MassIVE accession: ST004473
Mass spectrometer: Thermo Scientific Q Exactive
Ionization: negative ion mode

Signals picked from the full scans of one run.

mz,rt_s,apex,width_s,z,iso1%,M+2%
95.010,69,1.2e5,4,-,-,-
89.051,69,1.0e5,6,-,-,-
115.110,69,7.7e4,10,-,-,-
114.058,69,6.9e4,14,-,-,-
112.014,70,1.5e5,11,-,-,-
115.031,70,6.9e4,17,-,-,-
112.090,71,1.3e5,11,-,-,-
94.951,77,1.1e5,11,-,-,-
88.998,77,1.0e5,11,-,-,-
95.010,78,1.1e5,10,-,-,-
112.089,78,1.1e5,8,-,-,-
89.051,78,9.5e4,10,-,-,-
118.918,83,7.3e4,31,-,-,-
88.998,86,8.2e4,13,-,-,-
95.010,88,1.0e5,7,-,-,-
94.951,92,8.8e4,6,-,-,-
89.052,94,9.0e4,9,-,-,-
115.040,97,8.1e5,27,-,-,-
88.998,98,9.3e4,18,-,-,-
143.991,101,8.2e4,57,-,-,-
88.998,101,6.2e4,4,-,-,-
313.931,112,6.3e4,66,-,-,-
433.141,117,8.6e4,6,1,25,-
473.283,120,1.0e5,8,1,30,-
339.200,122,5.5e5,8,1,18,4
311.169,123,9.9e5,8,1,17,3
325.185,123,9.7e5,8,1,17,4
297.153,123,3.4e5,8,1,18,5
94.951,123,8.3e4,15,-,-,-
95.010,123,7.8e4,8,-,-,-
248.080,128,1.9e5,6,2,26,-
146.966,130,7.1e5,53,-,-,-
95.010,130,8.4e4,9,-,-,-
283.112,132,2.0e5,2,1,25,-
311.296,133,3.2e5,6,1,19,-
94.951,133,7.8e4,12,-,-,-
379.253,133,7.1e4,4,-,-,-
283.264,134,2.9e7,6,1,19,2
250.145,134,2.9e5,25,1,16,-
343.286,134,1.6e5,6,1,20,11
281.249,135,1.7e6,8,1,18,-
269.249,135,2.7e5,8,1,20,-
351.221,135,6.6e4,6,-,-,-
255.233,136,3.5e7,7,1,17,1
315.254,136,2.6e5,6,1,19,11
773.589,136,9.6e4,9,1,63,-
851.772,136,2.0e5,7,1,71,21
915.599,136,1.0e5,9,1,68,-
301.239,136,6.7e4,5,-,-,-
388.156,137,4.7e5,8,1,25,-
655.422,137,3.6e5,12,1,39,11
823.740,137,2.2e5,6,1,55,17
669.532,137,1.2e5,9,-,-,-
879.803,137,7.7e4,7,1,62,-
529.463,137,2.3e5,8,-,-,-
697.293,137,1.3e5,7,-,-,-
313.239,137,7.0e4,7,-,-,-
115.004,138,9.4e4,27,-,-,-
227.202,139,9.2e5,8,1,17,-
447.135,139,2.1e5,5,1,18,-
303.233,139,1.4e5,8,1,26,-
627.521,139,1.9e7,8,1,40,8
695.313,139,1.6e6,7,1,35,8
613.506,139,8.3e5,8,1,32,6
599.490,139,7.8e5,8,1,36,8
641.537,139,6.7e5,7,1,37,-
299.202,139,6.3e5,6,1,20,-
297.244,139,4.1e5,7,1,17,-
301.218,139,2.2e5,8,1,28,-
698.287,139,1.9e5,9,-,-,-
611.490,139,1.7e5,9,1,44,-
627.020,139,1.2e5,8,-,-,-
530.466,139,1.1e5,8,-,-,-
701.558,139,1.0e5,7,1,63,-
699.559,139,7.9e4,6,-,-,-
655.017,139,7.6e4,8,1,39,-
670.534,139,7.0e4,10,-,-,-
671.547,139,6.7e4,10,1,55,-
674.502,139,6.1e4,6,-,-,-
655.552,140,1.2e7,8,1,42,9
585.329,140,2.2e5,8,1,46,13
277.181,140,8.7e4,5,-,-,-
729.589,140,7.1e4,11,1,56,-
683.584,140,1.2e6,8,1,44,10
298.943,140,2.8e5,4,-,-,-
639.521,140,1.6e5,7,1,46,-
137.024,140,1.5e5,7,-,-,-
671.528,140,1.2e5,7,1,47,-
269.140,140,1.1e5,6,-,-,-
656.091,140,7.2e4,6,1,40,-
101.981,140,6.3e4,35,-,-,-
630.496,141,6.7e5,12,1,37,-
628.019,141,1.3e5,6,-,-,-
669.568,141,1.2e5,7,1,39,-
699.290,141,6.8e4,7,-,-,-
656.083,141,6.2e4,6,1,46,-
105.989,141,8.3e5,54,-,-,-
658.527,141,6.9e5,19,1,42,-
115.921,141,3.7e5,14,-,-,-
130.944,141,1.8e5,10,-,-,-
628.027,141,1.2e5,8,-,-,-
196.025,141,6.3e4,7,-,-,-
443.248,142,5.4e5,6,1,20,9
165.041,142,5.1e5,9,-,-,-
239.060,142,4.5e5,17,-,-,-
686.558,142,1.2e5,6,1,34,-
396.349,142,8.5e4,5,-,-,-
343.171,142,8.5e4,6,-,-,-
240.059,142,7.3e4,8,-,-,-
94.951,142,6.8e4,10,-,-,-
295.228,142,6.8e4,7,-,-,-
100.934,142,6.2e4,13,-,-,-
205.160,143,1.0e6,6,1,17,-
613.542,143,3.3e5,7,1,37,-
299.259,143,2.2e5,5,1,23,-
641.573,143,1.7e5,3,1,42,-
213.015,143,1.0e5,11,-,-,-
253.124,143,9.8e4,3,-,-,-
727.339,143,8.4e4,7,-,-,-
236.105,143,7.4e4,4,-,-,-
432.341,143,6.3e4,3,-,-,-
315.137,143,7.0e5,12,1,20,-
293.176,143,5.5e5,5,1,13,-
269.212,143,3.7e5,6,1,24,-
313.079,143,3.4e5,8,-,-,-
498.274,143,3.1e5,12,-,-,-
473.384,143,2.8e5,10,-,-,-
311.296,143,2.5e5,7,1,26,-
149.009,143,1.5e5,7,-,-,-
208.935,143,1.3e5,7,-,-,-
242.176,143,1.2e5,3,-,-,-
604.480,143,9.5e4,9,-,-,-
221.155,143,9.0e4,5,-,-,-
100.986,143,8.0e4,23,-,-,-
314.078,143,8.0e4,4,-,-,-
586.514,143,7.4e4,10,-,-,-
167.071,143,6.9e4,5,-,-,-
209.949,143,6.8e4,7,-,-,-
477.289,143,6.3e4,2,-,-,-
389.051,144,3.1e5,2,-,-,-
285.271,144,3.1e5,10,-,-,-
243.899,144,3.0e5,12,-,-,-
395.244,144,1.8e5,5,-,-,-
283.415,144,1.7e5,5,-,-,-
245.895,144,9.4e4,9,-,-,-
468.247,144,9.3e4,5,-,-,-
524.270,144,7.5e4,5,-,-,-
96.960,144,7.0e4,5,-,-,-
479.338,144,6.9e4,5,-,-,-
445.353,144,2.4e6,10,1,30,4
417.591,144,1.7e6,4,1,26,3
389.534,144,1.5e6,4,-,-,-
420.250,144,3.9e5,12,-,-,-
401.291,144,2.6e5,9,1,17,-
301.166,144,2.0e5,8,-,-,-
501.416,144,1.9e5,8,-,-,-
358.305,144,1.8e5,8,-,-,-
297.047,144,9.0e4,7,-,-,-
224.028,144,7.8e4,7,-,-,-
403.048,144,7.4e4,4,-,-,-
422.230,144,7.2e4,4,-,-,-
403.307,145,8.8e6,11,-,-,-
431.337,145,2.3e5,9,-,-,-
539.252,145,2.3e5,6,-,-,-
405.313,145,2.2e5,8,-,-,-
585.510,145,2.2e5,11,-,-,-
603.476,145,2.1e5,10,-,-,-
283.112,145,1.9e5,5,-,-,-
421.333,145,1.1e5,5,-,-,-
417.322,145,2.8e8,10,1,25,3
389.047,145,3.2e6,4,1,23,2
417.051,145,2.3e6,5,1,25,4
631.509,145,2.8e5,6,1,42,-
257.240,145,2.4e5,4,-,-,-
747.600,145,1.1e5,7,-,-,-
267.091,145,1.0e5,10,-,-,-
421.309,145,1.0e5,6,-,-,-
393.278,146,4.3e6,7,1,24,34
723.595,146,6.1e5,6,1,45,17
404.302,146,5.5e5,10,-,-,-
80.917,146,1.2e5,3,-,-,-
136.040,146,1.0e5,2,-,-,-
105.989,147,7.4e5,4,-,-,-
357.302,147,7.1e5,8,-,-,-
467.244,147,2.1e5,8,-,-,-
421.253,147,1.7e5,4,-,-,-
449.257,147,1.2e5,4,-,-,-
715.610,147,1.2e5,3,-,-,-
389.291,147,4.6e8,8,1,23,3
374.245,147,8.8e6,10,1,21,3
434.266,147,6.4e6,10,1,22,4
389.536,147,4.0e6,6,1,23,4
420.297,147,3.4e6,10,1,23,4
365.247,147,2.8e6,7,1,20,36
417.595,147,2.3e6,7,1,26,-
404.310,147,1.9e6,11,-,-,-
695.564,147,1.7e6,6,1,41,13
437.240,147,1.4e6,10,1,23,-
667.533,147,1.4e6,7,1,36,9
420.330,147,9.9e5,10,-,-,-
115.040,147,6.8e5,36,-,-,-
376.271,147,6.7e5,8,1,24,-
88.040,147,5.9e5,11,-,-,-
694.568,147,4.0e5,6,-,-,-
418.056,147,3.8e5,3,-,-,-
265.148,147,3.8e5,23,-,-,-
283.080,147,3.6e5,15,3,47,-
257.240,147,3.3e5,3,-,-,-
100.737,147,3.3e5,8,-,-,-
76.970,147,3.1e5,5,-,-,-
429.195,147,2.8e5,7,-,-,-
372.275,147,2.6e5,8,-,-,-
255.363,147,2.2e5,7,-,-,-
410.222,147,2.2e5,5,-,-,-
415.307,147,2.0e5,6,-,-,-
669.164,147,1.8e5,3,-,-,-
722.599,147,1.4e5,2,-,-,-
687.579,147,1.4e5,7,-,-,-
97.450,147,1.3e5,7,-,-,-
102.056,147,1.3e5,4,-,-,-
659.547,147,1.2e5,3,-,-,-
461.348,147,1.2e5,7,-,-,-
764.544,147,1.1e5,6,-,-,-
119.947,147,1.0e5,4,-,-,-
417.199,147,8.9e4,8,-,-,-
100.869,147,6.9e4,9,-,-,-
403.565,147,6.0e4,11,-,-,-
375.276,148,1.1e7,10,1,19,2
146.966,148,2.7e6,7,-,-,-
392.266,148,1.6e6,9,-,-,-
431.301,148,1.1e6,7,1,26,-
329.270,148,6.4e5,8,1,18,-
666.536,148,4.9e5,4,-,-,-
457.226,148,2.0e5,7,-,-,-
361.188,148,1.9e5,9,-,-,-
791.553,148,1.5e5,3,-,-,-
436.245,148,1.4e5,6,-,-,-
672.138,148,1.4e5,4,-,-,-
363.266,148,1.2e5,6,-,-,-
293.180,148,1.1e5,4,-,-,-
448.328,148,1.0e5,7,-,-,-
122.022,148,9.5e4,11,-,-,-
375.508,148,9.5e4,3,-,-,-
511.220,148,3.0e5,8,-,-,-
373.261,148,2.4e5,6,-,-,-
400.306,148,2.2e5,10,-,-,-
405.305,148,1.5e5,7,-,-,-
792.575,148,1.2e5,3,-,-,-
371.281,148,1.0e5,7,-,-,-
443.223,148,8.9e4,7,-,-,-
223.028,149,3.6e5,16,-,-,-
221.067,149,1.7e5,2,-,-,-
393.302,149,1.2e5,5,-,-,-
361.260,149,6.5e6,7,1,17,2
473.218,149,2.6e6,7,1,28,5
271.228,149,2.3e5,7,-,-,-
347.244,149,1.4e5,7,-,-,-
333.229,149,1.3e5,6,-,-,-
117.056,149,1.2e5,33,-,-,-
309.174,149,9.1e4,5,-,-,-
361.478,149,7.1e4,4,-,-,-
389.044,150,2.5e6,3,1,25,3
417.047,150,1.3e6,5,-,-,-
470.243,150,5.3e5,13,1,30,-
393.269,150,2.5e5,8,-,-,-
403.270,150,1.6e5,5,-,-,-
137.987,150,1.3e5,9,-,-,-
215.010,150,1.3e5,38,-,-,-
413.197,150,1.2e5,8,-,-,-
375.044,150,9.8e4,8,-,-,-
451.306,150,9.0e4,7,-,-,-
524.270,150,8.7e4,5,-,-,-
177.092,150,7.2e4,6,-,-,-
433.317,150,5.7e5,7,1,31,-
631.498,150,1.1e5,10,-,-,-
494.334,150,9.6e4,3,-,-,-
255.049,150,7.4e4,3,-,-,-
223.134,150,7.3e4,3,-,-,-
110.976,151,5.7e5,8,-,-,-
445.199,151,2.4e5,6,1,21,-
421.227,151,1.9e5,16,-,-,-
151.040,151,1.5e5,26,-,-,-
436.291,151,1.2e5,5,-,-,-
118.041,151,1.1e5,87,-,-,-
389.049,152,1.7e6,6,-,-,-
134.047,152,6.7e5,68,-,-,-
487.400,152,9.1e4,3,-,-,-
448.174,152,8.1e4,3,-,-,-
187.098,152,7.4e4,3,-,-,-
173.118,152,7.3e4,5,-,-,-
642.540,152,7.1e4,7,-,-,-
660.533,152,6.4e4,7,-,-,-
417.054,152,9.2e5,3,-,-,-
390.544,152,3.4e5,7,-,-,-
491.359,152,2.7e5,7,1,34,-
131.071,152,1.5e5,23,-,-,-
405.313,152,1.3e5,6,-,-,-
466.302,152,1.3e5,6,-,-,-
255.104,152,1.0e5,5,-,-,-
84.009,152,8.4e4,8,-,-,-
405.286,152,8.3e4,6,-,-,-
209.155,152,8.2e4,6,-,-,-
283.114,152,7.2e4,7,-,-,-
479.338,152,6.9e4,5,-,-,-
114.056,153,1.6e5,60,-,-,-
253.145,153,9.7e4,5,-,-,-
143.035,153,6.6e4,13,-,-,-
373.046,153,6.3e4,5,-,-,-
88.998,153,6.9e4,7,-,-,-
155.108,153,6.6e4,10,-,-,-
215.015,153,6.6e4,7,-,-,-
417.591,154,6.4e5,3,-,-,-
463.328,154,4.8e5,8,1,32,-
183.103,154,1.6e5,33,-,-,-
127.040,154,9.6e4,48,-,-,-
293.180,154,6.4e4,6,-,-,-
115.040,154,7.0e5,3,1,7,-
686.559,154,1.3e5,13,1,44,-
257.240,154,1.3e5,8,-,-,-
113.024,154,1.1e5,19,-,-,-
334.224,154,1.0e5,6,-,-,-
109.041,154,9.4e4,80,-,-,-
80.917,154,9.4e4,5,-,-,-
191.108,154,9.1e4,16,-,-,-
436.273,154,8.8e4,3,-,-,-
122.025,154,8.6e4,37,-,-,-
209.949,154,7.2e4,14,-,-,-
210.932,154,6.5e4,5,-,-,-
75.009,155,7.2e5,42,-,-,-
96.960,155,3.9e5,3,-,-,-
418.602,155,1.1e5,3,-,-,-
512.289,155,7.7e4,14,-,-,-
213.150,155,6.8e4,12,-,-,-
199.134,155,6.5e4,19,-,-,-
88.040,156,5.1e5,59,-,-,-
88.997,156,7.3e4,12,-,-,-
127.034,156,6.2e4,36,-,-,-
113.055,156,4.8e5,251,-,-,-
225.062,156,8.2e4,6,-,-,-
159.103,156,7.8e4,16,-,-,-
106.041,157,3.8e5,11,-,-,-
135.045,157,1.7e5,87,-,-,-
99.009,157,8.2e4,31,-,-,-
89.051,157,7.8e4,22,-,-,-
298.943,157,2.8e5,3,-,-,-
183.005,157,7.7e4,20,-,-,-
110.025,157,6.4e4,49,-,-,-
163.076,158,1.6e5,13,-,-,-
199.098,158,6.3e4,31,-,-,-
114.936,158,1.2e5,7,-,-,-
118.918,158,7.1e4,15,-,-,-
145.087,158,6.7e4,16,-,-,-
78.919,160,8.5e4,18,-,-,-
119.035,160,1.7e5,46,-,-,-
100.004,160,6.3e4,23,-,-,-
71.014,161,1.3e5,42,-,-,-
336.899,161,7.2e4,21,-,-,-
404.016,162,6.1e4,6,-,-,-
105.989,164,9.8e5,38,-,-,-
389.049,165,2.3e5,4,1,25,-
389.539,165,2.2e5,5,-,-,-
417.054,165,1.3e5,3,-,-,-
417.598,165,1.3e5,5,-,-,-
134.895,167,7.5e4,18,-,-,-
242.176,168,8.0e4,6,-,-,-
243.899,168,2.8e5,23,-,-,-
245.895,168,1.2e5,22,-,-,-
232.976,172,6.9e4,9,-,-,-
123.902,172,7.2e4,23,-,-,-
223.020,173,1.1e5,24,-,-,-
174.992,173,1.2e5,15,-,-,-
232.979,173,1.1e5,38,-,-,-
99.006,174,6.0e5,42,-,-,-
235.954,174,3.7e5,39,-,-,-
217.003,174,2.8e5,13,-,-,-
188.939,174,8.0e4,36,-,-,-
234.976,174,6.8e4,26,-,-,-
156.991,175,1.9e5,63,-,-,-
196.994,175,1.7e5,45,-,-,-
246.981,175,1.2e5,22,-,-,-
270.943,175,7.2e4,20,-,-,-
162.960,175,1.4e5,32,-,-,-
127.001,175,9.9e4,29,-,-,-
141.017,176,4.4e6,34,1,4,1
204.971,176,1.9e5,29,-,-,-
201.026,176,1.3e5,16,1,14,-
228.932,176,1.0e5,26,-,-,-
143.991,177,1.6e5,45,-,-,-
173.957,177,8.1e4,33,1,21,-
181.010,177,2.6e5,40,-,-,-
278.001,177,1.0e5,31,-,-,-
179.038,182,4.6e5,49,-,-,-
115.004,182,1.1e5,76,-,-,-
113.022,190,1.1e5,31,-,-,-
86.000,190,2.8e6,58,-,-,-
108.996,192,2.2e5,35,-,-,-
655.553,194,1.4e6,30,-,-,-
71.013,195,1.0e5,3,-,-,-
94.951,196,6.7e4,4,-,-,-
106.041,196,2.3e5,33,-,-,-
